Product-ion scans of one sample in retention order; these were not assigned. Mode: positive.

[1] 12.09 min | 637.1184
121.101 [0.087];
157.078 [0.033];
182.027 [1.000];
200.038 [0.731];
637.120 [0.323]

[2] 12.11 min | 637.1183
121.101 [0.081];
182.027 [1.000];
200.038 [0.643];
637.120 [0.297]

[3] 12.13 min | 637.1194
121.101 [0.096];
182.027 [1.000];
200.038 [0.663];
438.091 [0.021];
637.120 [0.333]

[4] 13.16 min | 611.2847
86.096 [0.084];
125.000 [0.070];
184.074 [1.000];
317.210 [0.030];
465.229 [0.057];
494.269 [0.026];
538.259 [0.138];
565.281 [0.031];
567.297 [0.108];
611.286 [0.620]

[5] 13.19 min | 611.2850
86.096 [0.065];
124.999 [0.068];
184.073 [1.000];
317.209 [0.049];
465.228 [0.044];
538.257 [0.107];
567.297 [0.076];
611.285 [0.509]

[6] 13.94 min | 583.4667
70.064 [0.069];
116.070 [0.304];
265.253 [0.049];
380.316 [0.485];
583.466 [1.000]

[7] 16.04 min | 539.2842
81.069 [0.330];
95.085 [0.449];
109.027 [0.601];
111.044 [0.818];
132.995 [0.627];
285.243 [1.000]

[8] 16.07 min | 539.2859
69.033 [0.040];
73.027 [0.054];
109.028 [0.163];
111.044 [0.137];
132.996 [0.087];
285.243 [0.209];
539.285 [1.000]

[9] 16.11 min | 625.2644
451.213 [0.105];
466.236 [0.099];
493.261 [0.068];
521.257 [0.066];
523.236 [0.041];
538.258 [0.151];
565.244 [0.101];
623.031 [0.158];
625.266 [1.000]

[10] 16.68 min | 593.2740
461.231 [0.033];
505.224 [0.032];
533.254 [0.209];
591.259 [0.121];
593.274 [1.000]

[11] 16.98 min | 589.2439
137.060 [0.016];
457.240 [0.050];
485.233 [0.129];
502.235 [0.036];
513.228 [0.118];
529.224 [0.075];
545.255 [0.070];
587.228 [0.089];
589.243 [1.000]

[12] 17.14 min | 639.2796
465.229 [0.186];
480.253 [0.130];
503.244 [0.052];
521.255 [0.049];
565.245 [0.620];
639.281 [1.000]

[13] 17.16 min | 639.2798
465.229 [0.190];
480.253 [0.124];
503.244 [0.064];
521.256 [0.055];
565.245 [0.612];
639.281 [1.000]

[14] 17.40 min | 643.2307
109.101 [0.055];
133.101 [0.038];
537.205 [0.051];
641.417 [0.107];
643.229 [1.000]

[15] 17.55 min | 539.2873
73.028 [0.060];
81.069 [0.053];
85.028 [0.064];
95.086 [0.095];
109.028 [0.166];
111.044 [0.154];
132.996 [0.151];
239.237 [0.201];
539.288 [1.000]

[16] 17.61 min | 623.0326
312.327 [1.000];
455.989 [0.071];
540.007 [0.398];
558.018 [0.097];
573.249 [0.076];
605.276 [0.183]

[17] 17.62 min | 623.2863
125.991 [0.046];
289.942 [0.055];
312.327 [0.502];
331.956 [0.102];
351.959 [0.053];
353.957 [0.036];
393.970 [0.142];
413.978 [0.075];
455.988 [0.103];
477.988 [0.132];
540.006 [0.283];
545.254 [0.200];
558.016 [0.095];
573.249 [0.098];
623.285 [1.000]

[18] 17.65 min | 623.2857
125.991 [0.045];
227.926 [0.039];
269.937 [0.054];
289.944 [0.080];
312.327 [0.317];
331.953 [0.111];
351.961 [0.088];
393.970 [0.178];
455.985 [0.110];
477.989 [0.188];
540.007 [0.275];
545.255 [0.208];
558.015 [0.121];
573.252 [0.100];
623.285 [1.000]

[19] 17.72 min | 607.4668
70.064 [0.048];
116.070 [0.359];
380.316 [0.463];
607.466 [1.000]

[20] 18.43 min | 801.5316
95.086 [0.022];
111.044 [0.069];
123.117 [0.024];
137.060 [0.330];
149.095 [0.026];
184.074 [0.111];
203.180 [0.054];
231.175 [0.136];
249.185 [0.190];
277.180 [1.000];
313.275 [0.393];
351.217 [0.199];
380.318 [0.039];
589.446 [0.536];
607.457 [0.066];
621.472 [0.170]

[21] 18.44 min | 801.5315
95.084 [0.037];
111.044 [0.054];
137.059 [0.326];
138.063 [0.021];
184.073 [0.073];
203.180 [0.048];
231.175 [0.122];
249.185 [0.221];
277.180 [1.000];
313.274 [0.395];
351.218 [0.222];
589.445 [0.466];
607.457 [0.076];
621.473 [0.167]

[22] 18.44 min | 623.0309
111.043 [0.115];
137.059 [0.771];
161.094 [0.074];
203.178 [0.077];
231.175 [0.140];
269.937 [0.196];
277.180 [0.355];
289.943 [0.175];
291.938 [0.127];
331.955 [0.237];
351.960 [0.210];
393.970 [0.401];
540.006 [0.735];
623.030 [1.000]

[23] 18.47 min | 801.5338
111.043 [0.055];
137.059 [0.307];
184.074 [0.136];
231.175 [0.127];
249.185 [0.208];
277.180 [1.000];
313.274 [0.398];
351.218 [0.219];
380.318 [0.046];
589.446 [0.448];
621.470 [0.131]

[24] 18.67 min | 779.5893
70.064 [0.036];
116.070 [0.223];
184.073 [0.226];
402.300 [0.368];
779.591 [1.000]

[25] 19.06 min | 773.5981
70.064 [0.042];
116.070 [0.294];
184.074 [0.332];
313.275 [0.240];
380.316 [0.736];
439.389 [0.173];
591.500 [0.086];
771.584 [0.254];
773.602 [1.000]

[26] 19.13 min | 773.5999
70.064 [0.047];
184.074 [0.486];
380.317 [0.738];
439.391 [0.166];
771.586 [0.382];
773.601 [1.000]

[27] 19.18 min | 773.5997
70.064 [0.048];
184.074 [0.455];
380.317 [0.723];
771.587 [0.244];
773.601 [1.000]

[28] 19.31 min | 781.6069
70.063 [0.047];
184.073 [0.610];
402.301 [0.289];
779.590 [0.126];
781.607 [1.000]

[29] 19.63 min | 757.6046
70.064 [0.046];
116.070 [0.305];
121.101 [0.027];
184.074 [0.068];
265.253 [0.073];
336.327 [0.040];
380.316 [1.000];
439.390 [0.201];
739.596 [0.062];
755.592 [0.411];
757.607 [0.996]

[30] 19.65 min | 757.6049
70.064 [0.051];
83.085 [0.021];
95.085 [0.024];
116.070 [0.307];
184.074 [0.069];
265.254 [0.068];
282.279 [0.021];
336.328 [0.039];
380.317 [1.000];
439.390 [0.208];
755.591 [0.212];
757.607 [0.766]

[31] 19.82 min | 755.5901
70.064 [0.048];
95.085 [0.024];
116.070 [0.372];
135.118 [0.032];
184.074 [0.145];
265.253 [0.066];
380.316 [1.000];
439.390 [0.204];
739.594 [0.058];
755.590 [0.316]

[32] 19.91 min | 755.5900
70.064 [0.068];
116.070 [0.345];
121.100 [0.026];
184.073 [0.138];
265.254 [0.078];
380.316 [1.000];
439.389 [0.196];
755.591 [0.431]

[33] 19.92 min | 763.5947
70.064 [0.058];
81.069 [0.025];
93.069 [0.033];
95.085 [0.042];
107.085 [0.024];
116.070 [0.263];
121.101 [0.028];
133.101 [0.028];
135.116 [0.020];
175.146 [0.026];
287.237 [0.022];
358.310 [0.035];
381.319 [0.024];
402.300 [0.914];
403.304 [0.240];
461.374 [0.181];
760.627 [0.034];
761.626 [0.021];
763.597 [1.000]

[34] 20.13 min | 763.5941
70.064 [0.046];
81.069 [0.022];
95.085 [0.030];
107.084 [0.019];
116.070 [0.215];
121.101 [0.027];
133.101 [0.017];
147.117 [0.017];
175.146 [0.021];
245.226 [0.015];
287.238 [0.021];
358.311 [0.027];
381.318 [0.040];
402.300 [0.683];
461.373 [0.143];
760.625 [0.064];
763.596 [1.000]

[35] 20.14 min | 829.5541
86.095 [0.036];
116.070 [0.081];
184.074 [1.000];
380.317 [0.229];
757.607 [0.137];
829.560 [0.404]

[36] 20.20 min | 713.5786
70.064 [0.066];
83.084 [0.024];
97.101 [0.018];
116.070 [0.337];
121.100 [0.018];
237.222 [0.082];
352.284 [0.813];
411.358 [0.113];
711.592 [0.036];
713.581 [1.000]

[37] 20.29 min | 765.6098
70.064 [0.060];
81.069 [0.025];
93.069 [0.027];
95.085 [0.038];
107.085 [0.022];
116.070 [0.254];
119.085 [0.024];
121.101 [0.027];
133.101 [0.025];
147.117 [0.022];
175.146 [0.027];
287.238 [0.028];
358.311 [0.035];
402.300 [0.982];
403.304 [0.255];
461.373 [0.213];
763.596 [0.081];
765.612 [1.000]

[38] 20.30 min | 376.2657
85.010 [0.016];
99.026 [0.147];
152.053 [0.122];
208.080 [0.090];
278.250 [0.019];
376.267 [1.000]

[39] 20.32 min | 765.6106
70.064 [0.054];
81.069 [0.022];
91.053 [0.018];
93.069 [0.026];
95.085 [0.032];
105.069 [0.018];
107.085 [0.020];
116.070 [0.228];
119.085 [0.020];
121.101 [0.025];
133.101 [0.026];
175.146 [0.023];
287.237 [0.021];
358.311 [0.032];
402.301 [0.884];
403.304 [0.239];
461.375 [0.215];
763.597 [0.042];
765.613 [1.000]

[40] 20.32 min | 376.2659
93.070 [0.040];
99.026 [0.170];
152.053 [0.159];
208.079 [0.100];
376.266 [1.000]

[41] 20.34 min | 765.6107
70.064 [0.054];
81.069 [0.024];
91.053 [0.019];
93.069 [0.025];
95.085 [0.032];
107.085 [0.020];
109.101 [0.018];
116.070 [0.216];
119.085 [0.020];
121.101 [0.023];
133.101 [0.023];
175.146 [0.022];
287.237 [0.023];
358.311 [0.030];
402.301 [0.875];
403.304 [0.234];
461.374 [0.206];
763.597 [0.026];
765.613 [1.000]

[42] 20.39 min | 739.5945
70.064 [0.050];
83.085 [0.020];
95.085 [0.039];
97.101 [0.021];
116.070 [0.289];
121.102 [0.024];
197.133 [0.021];
265.252 [0.055];
282.280 [0.020];
336.326 [0.053];
378.301 [0.132];
380.316 [0.975];
439.390 [0.174];
737.582 [0.460];
739.597 [1.000]

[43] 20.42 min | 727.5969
70.064 [0.037];
116.070 [0.264];
366.301 [0.329];
380.317 [0.445];
535.271 [0.178];
727.596 [1.000]

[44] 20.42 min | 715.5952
70.064 [0.053];
83.085 [0.020];
97.101 [0.016];
116.070 [0.279];
121.101 [0.016];
135.117 [0.016];
237.222 [0.063];
308.296 [0.036];
352.285 [0.617];
380.316 [0.207];
411.359 [0.100];
713.583 [0.035];
715.597 [1.000]

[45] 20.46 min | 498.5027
270.244 [0.039];
430.441 [0.355];
442.442 [0.103];
496.487 [0.163];
498.503 [1.000]

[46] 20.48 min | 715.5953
70.064 [0.065];
116.070 [0.312];
237.221 [0.039];
352.285 [0.458];
380.316 [0.340];
715.597 [1.000]

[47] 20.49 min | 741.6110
70.064 [0.047];
116.070 [0.207];
117.072 [0.015];
265.253 [0.045];
334.310 [0.017];
336.326 [0.032];
380.316 [0.685];
381.319 [0.201];
382.322 [0.024];
398.326 [0.019];
439.389 [0.163];
440.392 [0.045];
739.597 [0.047];
741.614 [1.000]

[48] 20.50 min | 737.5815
70.064 [0.041];
116.070 [0.234];
265.253 [0.059];
334.310 [0.021];
336.326 [0.041];
380.316 [1.000];
381.319 [0.175];
398.327 [0.021];
439.389 [0.182];
737.581 [0.031]

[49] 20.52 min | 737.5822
70.064 [0.041];
116.070 [0.228];
265.253 [0.059];
336.327 [0.038];
380.316 [1.000];
381.319 [0.175];
398.326 [0.025];
439.390 [0.179]

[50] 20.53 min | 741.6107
70.064 [0.044];
97.100 [0.015];
116.070 [0.198];
117.073 [0.016];
265.253 [0.047];
282.280 [0.014];
334.311 [0.016];
336.327 [0.032];
380.316 [0.628];
381.320 [0.189];
382.323 [0.022];
398.327 [0.019];
439.390 [0.167];
440.393 [0.045];
739.598 [0.016];
741.615 [1.000]

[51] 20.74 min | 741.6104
70.064 [0.044];
116.070 [0.221];
265.252 [0.048];
334.310 [0.017];
336.326 [0.037];
380.316 [0.792];
381.319 [0.212];
382.322 [0.023];
398.326 [0.021];
439.389 [0.172];
741.612 [1.000]

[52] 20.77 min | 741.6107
70.064 [0.046];
97.100 [0.015];
116.070 [0.216];
265.252 [0.049];
282.279 [0.015];
334.310 [0.017];
336.326 [0.036];
380.315 [0.758];
381.319 [0.210];
382.322 [0.024];
398.326 [0.020];
439.389 [0.168];
741.612 [1.000]

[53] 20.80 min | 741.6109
70.064 [0.047];
116.070 [0.220];
117.073 [0.018];
265.253 [0.049];
282.280 [0.016];
334.310 [0.017];
336.327 [0.039];
380.316 [0.780];
381.320 [0.217];
382.323 [0.024];
398.327 [0.023];
439.390 [0.177];
440.393 [0.047];
741.614 [1.000]

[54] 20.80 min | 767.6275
70.065 [0.030];
116.070 [0.246];
291.270 [0.034];
406.332 [0.520];
767.628 [1.000]

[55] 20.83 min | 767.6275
70.064 [0.048];
95.084 [0.037];
116.070 [0.286];
362.342 [0.031];
406.332 [0.564];
465.406 [0.084];
767.628 [1.000]

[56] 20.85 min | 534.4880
81.069 [0.152];
93.070 [0.061];
95.084 [0.181];
105.070 [0.444];
121.089 [0.122];
260.238 [0.962];
278.248 [0.165];
464.402 [0.456];
516.478 [1.000];
532.489 [0.315]

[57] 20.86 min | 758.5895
100.111 [0.021];
130.086 [0.040];
394.332 [0.150];
474.379 [0.027];
756.633 [0.162];
758.591 [1.000]

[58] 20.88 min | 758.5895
70.064 [0.053];
116.071 [0.036];
130.086 [0.264];
144.102 [0.038];
394.331 [0.667];
453.407 [0.073];
756.631 [0.775];
758.590 [1.000]

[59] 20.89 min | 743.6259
70.064 [0.057];
116.070 [0.269];
265.253 [0.060];
334.311 [0.021];
336.326 [0.042];
380.316 [1.000];
381.319 [0.281];
382.323 [0.035];
398.326 [0.026];
439.389 [0.214];
741.612 [0.242];
743.628 [0.910]

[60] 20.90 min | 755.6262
70.064 [0.044];
104.106 [0.079];
130.086 [0.248];
394.331 [0.789];
755.626 [1.000]

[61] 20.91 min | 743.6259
70.064 [0.060];
116.070 [0.276];
117.073 [0.022];
265.253 [0.060];
334.310 [0.021];
336.326 [0.044];
380.316 [0.989];
381.319 [0.281];
382.322 [0.032];
398.326 [0.027];
439.389 [0.221];
741.612 [0.188];
743.628 [1.000]

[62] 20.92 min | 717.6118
70.064 [0.040];
116.070 [0.312];
380.316 [0.633];
715.567 [0.164];
717.612 [1.000]

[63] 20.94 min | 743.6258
70.064 [0.059];
116.070 [0.277];
265.253 [0.063];
334.311 [0.022];
336.326 [0.047];
380.316 [1.000];
381.319 [0.280];
382.322 [0.031];
398.327 [0.026];
439.389 [0.214];
741.612 [0.187];
743.628 [0.985]

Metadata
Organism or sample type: Acanthophora
Instrument: impact II
Preparation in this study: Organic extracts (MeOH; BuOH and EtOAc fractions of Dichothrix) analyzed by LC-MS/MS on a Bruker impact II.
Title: Sea Urchin Feeding studies
Repository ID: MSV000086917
